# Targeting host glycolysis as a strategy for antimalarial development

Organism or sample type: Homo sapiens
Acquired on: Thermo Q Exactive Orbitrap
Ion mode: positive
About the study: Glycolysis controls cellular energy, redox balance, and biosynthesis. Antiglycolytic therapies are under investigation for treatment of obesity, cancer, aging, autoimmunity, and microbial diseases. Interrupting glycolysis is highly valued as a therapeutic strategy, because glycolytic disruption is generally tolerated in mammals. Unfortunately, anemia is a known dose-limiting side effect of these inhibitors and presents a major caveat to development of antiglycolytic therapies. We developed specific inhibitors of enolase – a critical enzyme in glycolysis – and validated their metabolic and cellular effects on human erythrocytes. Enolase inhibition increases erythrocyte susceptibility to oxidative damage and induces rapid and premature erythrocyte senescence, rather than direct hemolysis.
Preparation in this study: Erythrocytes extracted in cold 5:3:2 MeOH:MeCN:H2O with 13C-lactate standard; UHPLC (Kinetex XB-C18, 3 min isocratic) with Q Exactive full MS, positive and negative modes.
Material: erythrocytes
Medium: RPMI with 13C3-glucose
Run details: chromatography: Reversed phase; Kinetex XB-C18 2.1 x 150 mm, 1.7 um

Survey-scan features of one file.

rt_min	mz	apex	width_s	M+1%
1.04	84.038	3.9e5	5	-
1.04	177.024	3.8e5	5	-
1.04	124.025	3.6e5	4	-
1.04	149.030	3.5e5	4	-
1.04	114.559	3.5e5	6	-
1.04	172.046	3.4e5	5	-
1.04	94.544	3.1e5	4	-
1.04	257.977	3.1e5	5	-
1.04	120.981	3.0e5	5	-
1.04	234.961	3.0e5	5	-
1.04	183.062	2.9e5	5	-
1.04	170.030	2.7e5	4	-
1.04	263.010	2.7e5	3	-
1.04	95.546	2.6e5	5	-
1.04	182.962	2.4e5	3	-
1.04	102.116	2.3e5	6	-
1.04	214.005	2.2e5	3	-
1.05	91.543	8.2e5	6	-
1.05	286.958	4.2e5	5	-
1.05	157.170	3.0e5	5	-
1.06	203.223	1.0e7	5	10
1.06	129.139	3.5e6	5	9
1.06	133.097	3.1e6	4	6
1.06	116.071	2.5e6	5	7
1.06	112.113	1.7e6	6	8
1.06	84.082	9.6e5	6	-
1.06	70.066	3.8e5	6	-
1.07	146.165	1.0e7	6	7
1.07	147.113	4.3e6	5	7
1.07	130.086	2.3e6	5	6
1.07	156.077	1.9e6	5	-
1.07	157.084	1.8e6	10	6
1.07	215.223	1.8e6	6	12
1.07	271.188	9.7e5	11	16
1.07	201.072	3.6e5	3	-
1.07	110.072	3.5e5	5	-
1.07	171.099	2.7e5	6	-
1.07	215.088	2.3e5	3	-
1.08	318.937	5.0e5	4	-
1.08	268.960	4.4e5	4	-
